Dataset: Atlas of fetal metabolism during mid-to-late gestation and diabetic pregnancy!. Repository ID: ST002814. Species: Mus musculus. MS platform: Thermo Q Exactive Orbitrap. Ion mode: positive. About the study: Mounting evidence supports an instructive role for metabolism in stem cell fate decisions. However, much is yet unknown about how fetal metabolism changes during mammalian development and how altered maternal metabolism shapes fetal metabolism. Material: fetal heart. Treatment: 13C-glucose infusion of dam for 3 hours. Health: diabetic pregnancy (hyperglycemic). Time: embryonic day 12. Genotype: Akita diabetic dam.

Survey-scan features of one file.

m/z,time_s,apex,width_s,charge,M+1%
124.0408,1233,7.2e3,17,-,-
274.9354,1233,6.2e3,118,-,-
89.0713,1233,5.5e3,214,-,-
380.0202,1233,4.6e3,59,-,-
186.9437,1236,4.3e4,169,-,-
292.9072,1236,8.8e3,118,-,-
188.9412,1236,6.7e3,152,-,-
238.8977,1236,5.9e3,124,-,-
216.1227,1236,5.5e3,142,-,-
116.0020,1236,4.5e3,59,-,-
145.0857,1236,4.1e3,31,-,-
212.0533,1240,1.9e4,128,-,-
250.9326,1240,1.4e4,156,-,-
234.9173,1240,1.3e4,101,-,-
200.9504,1240,9.5e3,152,-,-
536.1636,1240,4.8e3,56,-,-
154.0860,1240,4.8e3,56,-,-
206.1386,1240,4.8e3,152,-,-
83.0608,1240,4.2e3,35,-,-
218.9481,1243,2.6e4,172,-,-
260.9113,1243,7.7e3,152,-,-
270.1804,1243,5.3e3,56,-,-
138.0704,1243,3.9e3,42,-,-
142.9478,1247,3.9e4,182,-,-
321.9115,1247,7.7e3,170,-,-
300.9093,1247,6.0e3,42,-,-
122.9698,1247,5.0e3,49,-,-
84.0448,1247,3.8e3,35,-,-
143.0393,1250,1.0e5,248,-,-
164.9297,1250,2.7e4,179,-,-
214.9388,1250,1.1e4,155,-,-
306.9276,1250,8.5e3,149,-,-
208.1543,1250,5.0e3,80,-,-
161.0498,1250,5.0e3,59,-,-
353.2058,1250,4.1e3,31,-,-
180.9637,1254,1.5e4,166,-,-
223.9537,1254,8.3e3,148,-,-
284.9196,1254,6.9e3,149,-,-
186.9114,1254,6.2e3,128,-,-
244.9399,1254,5.3e3,100,-,-
463.1451,1254,3.4e3,42,-,-
202.9213,1257,5.7e4,166,-,-
264.9329,1257,8.2e3,152,-,-
162.0702,1257,8.2e3,220,-,-
220.1770,1257,6.2e3,211,-,-
193.1431,1257,3.7e3,28,-,-
412.0245,1257,3.6e3,24,-,-
418.8918,1261,5.8e3,62,-,-
100.0396,1261,4.5e3,31,-,-
340.0282,1264,8.3e3,152,-,-
144.0428,1264,5.0e3,97,-,-
80.0500,1264,3.7e3,42,-,-
147.1125,1264,3.6e3,24,-,-
217.9494,1268,1.3e4,156,-,-
340.9147,1268,1.2e4,175,-,-
279.0925,1268,4.8e3,45,-,-
280.9107,1271,1.0e4,155,-,-
124.0409,1271,6.6e3,45,-,-
219.9824,1274,3.6e4,175,-,-
161.9985,1274,5.8e3,118,-,-
384.9045,1274,4.8e3,83,-,-
172.1095,1274,4.4e3,93,-,-
175.1187,1274,4.0e3,31,-,-
120.9722,1278,3.4e4,166,-,-
202.1067,1278,7.2e3,211,-,-
240.9426,1278,5.8e3,118,-,-
171.9926,1278,5.4e3,66,-,-
394.1880,1278,4.5e3,38,-,-
145.0856,1278,4.3e3,17,-,-
137.0247,1278,4.2e3,49,-,-
198.0164,1278,4.1e3,24,-,-
212.0578,1282,4.3e4,21,-,-
212.0141,1282,3.6e4,28,-,-
304.9862,1282,8.2e3,142,-,-
222.9203,1282,5.6e3,121,-,-
536.1633,1282,4.4e3,14,-,-
212.0502,1285,2.1e4,31,-,-
212.0719,1285,1.9e4,116,-,-
282.9243,1285,6.4e3,135,-,-
212.1743,1288,5.0e4,24,-,-
242.9988,1288,5.3e3,79,-,-
122.9698,1288,4.4e3,17,-,-
281.9447,1292,7.7e3,152,-,-
124.0410,1292,7.1e3,21,-,-
211.8484,1292,5.6e3,66,-,-
274.9054,1292,5.0e3,28,-,-
216.1591,1292,4.7e3,69,-,-
212.1171,1295,2.1e4,31,-,-
240.9181,1295,5.9e3,121,-,-
337.9392,1295,4.8e3,86,-,-
275.9407,1295,4.4e3,17,-,-
212.0658,1299,2.2e4,82,-,-
198.9614,1299,1.2e4,159,-,-
218.9838,1299,1.2e4,159,-,-
216.0477,1299,7.2e3,145,-,-
197.1532,1299,6.0e3,97,-,-
206.1021,1299,5.4e3,200,-,-
199.9897,1299,5.4e3,142,-,-
176.1278,1299,5.1e3,94,-,-
151.0863,1299,4.8e3,128,-,-
234.0891,1299,3.7e3,38,-,-
142.0053,1302,3.5e4,166,-,-
198.0006,1302,2.2e4,179,-,-
174.0006,1302,1.8e4,166,-,-
260.9969,1302,1.4e4,152,-,-
159.1014,1302,6.0e3,193,-,-
201.9725,1302,5.8e3,145,-,-
372.0323,1302,4.7e3,90,-,-
174.0758,1302,4.4e3,52,-,-
147.0761,1302,4.3e3,107,-,-
234.1155,1302,3.7e3,59,-,-
182.0233,1306,6.0e4,217,-,-
197.0165,1306,5.5e4,172,-,-
195.9825,1306,3.5e4,169,-,-
228.9504,1306,2.0e4,169,-,-
212.0748,1306,1.8e4,45,-,-
156.0024,1306,1.3e4,145,-,-
196.9665,1306,1.1e4,162,-,-
263.9600,1306,6.7e3,138,-,-
82.0141,1306,4.2e3,28,-,-
212.1388,1309,1.6e4,31,-,-
184.9609,1309,1.5e4,163,-,-
203.0061,1309,1.1e4,152,-,-
125.0378,1309,9.8e3,166,-,-
334.0476,1309,6.1e3,148,-,-
135.0802,1309,5.3e3,204,-,-
171.0881,1309,4.8e3,41,-,-
103.0868,1309,4.0e3,34,-,-
118.0056,1313,8.8e3,152,-,-
239.9317,1313,8.7e3,155,-,-
164.0914,1313,8.5e3,224,-,-
140.0209,1313,8.2e3,169,-,-
100.0395,1313,5.3e3,48,-,-
144.0427,1313,5.2e3,52,-,-
353.2058,1313,3.7e3,41,-,-
212.1775,1316,4.5e4,55,-,-
212.1203,1316,1.3e4,72,-,-
180.0025,1316,9.6e3,149,-,-
162.0758,1316,9.1e3,238,-,-
139.0291,1316,8.6e3,180,-,-
167.0465,1316,7.0e3,187,-,-
188.0915,1316,5.7e3,207,-,-
352.0458,1316,5.2e3,76,-,-
84.0448,1316,4.4e3,72,-,-
277.0941,1316,3.9e3,27,-,-
212.0587,1319,6.6e4,20,-,-
212.1262,1319,6.3e4,31,-,-
95.0399,1319,9.3e3,163,-,-
392.2862,1319,5.4e3,110,-,-
112.0758,1319,5.3e3,214,-,-
234.0643,1319,4.2e3,34,-,-
199.9956,1323,2.7e4,156,-,-
178.9683,1323,2.0e4,155,-,-
247.9822,1323,1.4e4,148,-,-
120.0236,1323,1.3e4,183,-,-
219.9707,1323,1.0e4,152,-,-
245.0194,1323,9.0e3,152,-,-
124.0410,1323,8.1e3,45,-,-
253.9662,1323,5.2e3,93,-,-
187.1326,1323,5.0e3,180,-,-
137.0959,1323,4.7e3,100,-,-
143.0106,1323,4.3e3,48,-,-
119.0396,1326,1.1e5,193,-,-
97.9916,1326,4.2e4,187,-,-
180.0441,1326,3.9e4,207,-,-
121.0188,1326,1.7e4,190,-,-
96.9576,1326,1.7e4,162,-,-
282.9723,1326,1.2e4,152,-,-
262.9378,1326,1.0e4,155,-,-
129.0909,1326,9.9e3,663,-,-
254.0629,1326,8.6e3,158,-,-
174.0131,1326,8.2e3,152,-,-
300.9225,1326,6.7e3,145,-,-
277.9567,1326,5.4e3,28,-,-
259.9622,1326,5.2e3,138,-,-
274.9054,1326,4.7e3,45,-,-
129.0657,1326,4.6e3,65,-,-
138.0703,1326,3.9e3,55,-,-
164.0665,1329,1.1e5,197,1,5
215.9730,1329,2.9e4,159,-,-
162.0450,1329,1.1e4,211,-,-
222.9459,1329,7.7e3,152,-,-
199.9795,1329,7.6e3,145,-,-
278.9272,1329,7.5e3,145,-,-
217.0066,1329,5.9e3,148,-,-
298.9208,1329,5.0e3,135,-,-
273.9591,1333,3.0e4,175,-,-
163.0291,1333,1.6e4,221,-,-
223.0500,1333,8.3e3,200,-,-
175.9896,1333,7.7e3,149,-,-
325.9597,1333,5.1e3,48,-,-
223.9858,1333,4.8e3,100,-,-
275.9404,1333,4.8e3,38,-,-
341.9368,1333,4.3e3,83,-,-
236.1121,1333,4.3e3,17,-,-
240.9974,1337,5.5e3,128,-,-
80.0499,1337,4.8e3,45,-,-
528.4968,1337,4.1e3,41,-,-
447.3453,1337,4.0e3,38,-,-
250.9936,1340,1.3e4,162,-,-
174.9467,1340,6.6e3,145,-,-
201.1231,1340,5.1e3,114,-,-
118.0500,1340,4.9e3,166,-,-
159.0074,1344,6.6e3,177,-,-
195.9768,1347,2.5e4,120,-,-
197.0084,1347,1.4e4,145,-,-
294.0552,1347,1.2e4,169,-,-
168.0435,1347,7.9e3,207,-,-
203.9933,1347,7.3e3,145,-,-
304.9540,1347,4.2e3,24,-,-
288.1948,1347,4.1e3,69,-,-
136.9459,1347,3.5e3,14,-,-
141.0506,1350,3.4e4,183,-,-
135.0665,1350,3.0e4,224,-,-
173.0166,1350,2.0e4,165,-,-
165.0672,1350,1.2e4,176,-,-
224.9408,1350,5.8e3,131,-,-
137.0247,1350,4.3e3,17,-,-
171.0874,1350,3.8e3,17,-,-
166.0459,1354,5.5e4,221,-,-
140.9969,1354,1.8e4,210,-,-
157.0282,1354,1.4e4,176,-,-
88.0582,1354,7.5e3,214,-,-
180.0863,1354,6.1e3,163,-,-
121.9730,1354,4.6e3,142,-,-
139.0176,1357,1.5e5,187,-,-
123.0403,1357,6.7e4,190,1,12
137.9836,1357,5.6e4,166,-,-
203.9554,1357,3.8e4,166,-,-
122.0063,1357,3.5e4,166,1,14
291.0678,1357,2.9e4,159,-,-
136.9496,1357,2.7e4,162,-,-
275.0902,1357,2.3e4,141,-,-
304.9359,1357,1.4e4,93,-,-
239.9635,1357,1.2e4,141,-,-
220.9189,1357,7.7e3,142,-,-
143.0482,1357,5.2e3,159,-,-
162.9287,1361,4.4e4,166,-,-
290.0337,1361,3.1e4,151,-,-
274.0562,1361,2.8e4,162,-,-
356.0050,1361,1.8e4,165,-,-
163.0325,1361,1.6e4,166,-,-
200.9317,1361,1.3e4,121,-,-
314.0484,1361,6.7e3,152,-,-
212.1029,1364,6.1e4,34,-,-
212.1362,1364,2.3e4,58,-,-
212.1112,1364,2.0e4,92,-,-
423.2479,1367,2.8e4,23,-,-
196.0802,1367,2.7e4,186,-,-
353.2060,1367,2.6e4,23,-,-
217.1791,1367,2.5e4,237,-,-
243.1371,1367,1.7e4,33,-,-
299.2574,1367,1.6e4,30,-,-
482.4034,1367,1.5e4,20,-,-
293.2215,1367,1.4e4,17,-,-
173.1282,1367,1.4e4,227,-,-
126.0525,1367,1.3e4,30,-,-
284.1960,1367,1.2e4,40,-,-
223.0631,1367,1.1e4,13,-,-
252.0246,1367,8.4e3,40,-,-
279.1584,1371,2.6e5,20,1,19
432.2369,1371,1.2e5,17,1,24
290.2682,1371,1.0e5,23,1,15
415.2103,1371,7.6e4,20,1,27
327.0072,1371,5.3e4,23,-,-
329.0041,1371,5.2e4,23,-,-
295.2373,1371,5.0e4,20,-,-
304.2475,1371,4.9e4,23,-,-
332.2786,1371,4.4e4,20,-,-
315.2521,1371,4.0e4,20,-,-
406.2214,1371,3.9e4,23,-,-
223.0960,1371,3.8e4,23,-,-
212.1082,1371,3.1e4,51,-,-
258.2056,1371,3.0e4,20,-,-
318.2994,1371,2.9e4,20,-,-
288.2525,1371,2.7e4,23,-,-
177.0543,1371,2.5e4,23,-,-
316.2836,1371,2.3e4,20,-,-
261.1590,1371,2.2e4,23,-,-
212.0779,1371,1.9e4,78,-,-
161.0958,1371,1.8e4,26,-,-
350.3255,1371,1.8e4,17,-,-
296.9253,1371,1.8e4,179,-,-
249.1849,1371,1.8e4,20,-,-
306.2994,1371,1.8e4,17,-,-
166.0860,1371,1.7e4,23,-,-
348.3098,1371,1.7e4,17,-,-
246.1957,1371,1.6e4,17,-,-
227.1999,1371,1.5e4,23,-,-
364.3410,1371,1.3e4,13,-,-
380.3000,1371,1.3e4,17,-,-
230.2106,1371,1.3e4,17,-,-
374.9026,1371,1.3e4,30,-,-
346.3306,1371,1.3e4,13,-,-
298.2733,1371,1.2e4,17,-,-
274.9927,1371,1.2e4,182,-,-
283.2624,1371,1.1e4,17,-,-
239.1277,1371,1.1e4,13,-,-
287.2211,1371,1.1e4,23,-,-
241.2159,1371,1.1e4,30,-,-
274.9433,1371,1.1e4,162,-,-
418.8921,1371,1.1e4,44,-,-
251.9774,1371,9.8e3,169,-,-
616.1746,1371,9.8e3,37,-,-
267.1711,1371,9.2e3,13,-,-
188.1642,1371,8.7e3,33,-,-
400.2431,1374,2.3e5,26,1,20
149.0231,1374,1.7e5,20,1,9
447.9136,1374,1.1e5,13,-,-
383.2166,1374,1.1e5,26,1,22
278.2107,1374,9.4e4,20,1,20
430.8870,1374,8.9e4,13,-,-
449.9105,1374,8.3e4,17,-,-
212.0863,1374,7.2e4,37,-,-
432.8841,1374,6.6e4,17,-,-
272.2577,1374,6.0e4,17,-,-
205.0856,1374,5.8e4,20,-,-
445.9165,1374,5.6e4,17,-,-
280.2626,1374,5.5e4,98,1,20
330.1691,1374,4.7e4,20,-,-
258.2421,1374,4.4e4,20,-,-
405.1984,1374,4.4e4,26,1,21
190.0495,1374,4.4e4,23,-,-
428.8900,1374,4.4e4,17,-,-
200.1642,1374,4.0e4,23,-,-
212.0144,1374,4.0e4,23,-,-
300.2888,1374,3.9e4,17,-,-
451.9076,1374,3.5e4,17,-,-
330.2166,1374,3.4e4,20,-,-
256.2263,1374,3.3e4,20,-,-
244.2264,1374,3.2e4,20,-,-
336.3250,1374,3.1e4,20,-,-
381.2963,1374,3.1e4,17,-,-
214.1796,1374,2.9e4,23,-,-
376.3409,1374,2.7e4,17,-,-
434.8809,1374,2.7e4,17,-,-
211.1690,1374,2.5e4,23,-,-
222.1485,1374,2.4e4,17,-,-
297.1589,1374,2.3e4,23,-,-
353.2654,1374,2.2e4,13,-,-
267.2058,1374,2.1e4,17,-,-
299.3047,1374,1.9e4,34,-,-
286.2734,1374,1.9e4,20,-,-
297.9593,1374,1.8e4,175,-,-
310.2002,1374,1.7e4,20,-,-
216.1955,1374,1.7e4,23,-,-
262.2374,1374,1.7e4,17,-,-
174.1486,1374,1.7e4,26,-,-
336.1797,1374,1.7e4,20,-,-
328.2011,1374,1.6e4,20,-,-
255.2313,1374,1.5e4,20,-,-
408.3675,1374,1.4e4,17,-,-
450.0093,1374,1.4e4,20,-,-
331.0012,1374,1.4e4,26,-,-
226.1795,1374,1.4e4,26,-,-
213.1845,1374,1.4e4,26,-,-
257.2216,1374,1.4e4,17,-,-
234.1849,1374,1.3e4,26,-,-
201.1847,1374,1.3e4,17,-,-
193.1584,1374,1.3e4,20,-,-
351.9365,1374,1.2e4,23,-,-
240.1955,1374,1.1e4,13,-,-
223.1688,1374,1.1e4,13,-,-
332.0528,1374,9.7e3,179,-,-
179.1063,1374,9.5e3,26,-,-
204.1593,1374,9.3e3,37,-,-
221.0166,1374,8.4e3,33,-,-
123.1168,1374,7.7e3,290,-,-
159.1489,1374,7.3e3,212,-,-
237.1956,1377,2.3e5,23,1,15
238.1796,1377,1.3e5,20,1,14
117.0700,1377,9.4e4,23,1,13
212.0620,1377,9.0e4,47,-,-
158.1537,1377,7.4e4,23,-,-
250.1796,1377,7.3e4,23,1,21
228.2316,1377,6.9e4,20,-,-
200.2007,1377,4.5e4,20,-,-
212.1251,1377,4.0e4,30,-,-
220.1691,1377,3.8e4,16,-,-
355.3672,1377,3.7e4,16,-,-
680.4784,1377,3.6e4,20,1,45
210.1852,1377,2.8e4,20,-,-
186.1850,1377,2.8e4,23,-,-
370.2326,1377,2.7e4,26,-,-
214.2161,1377,2.7e4,13,-,-
310.3095,1377,2.4e4,16,-,-
251.1749,1377,2.3e4,16,-,-
231.1159,1377,2.3e4,151,-,-
198.1851,1377,1.9e4,20,-,-
340.0403,1377,1.9e4,48,-,-
162.1122,1377,1.8e4,26,-,-
241.0852,1377,1.8e4,20,-,-
212.1383,1377,1.8e4,65,-,-
219.0983,1377,1.7e4,16,-,-
177.1270,1377,1.6e4,20,-,-
144.1381,1377,1.6e4,34,-,-
156.1380,1377,1.5e4,23,-,-
327.0770,1377,1.4e4,13,-,-
163.0750,1377,1.4e4,26,-,-
232.1901,1377,1.4e4,30,-,-
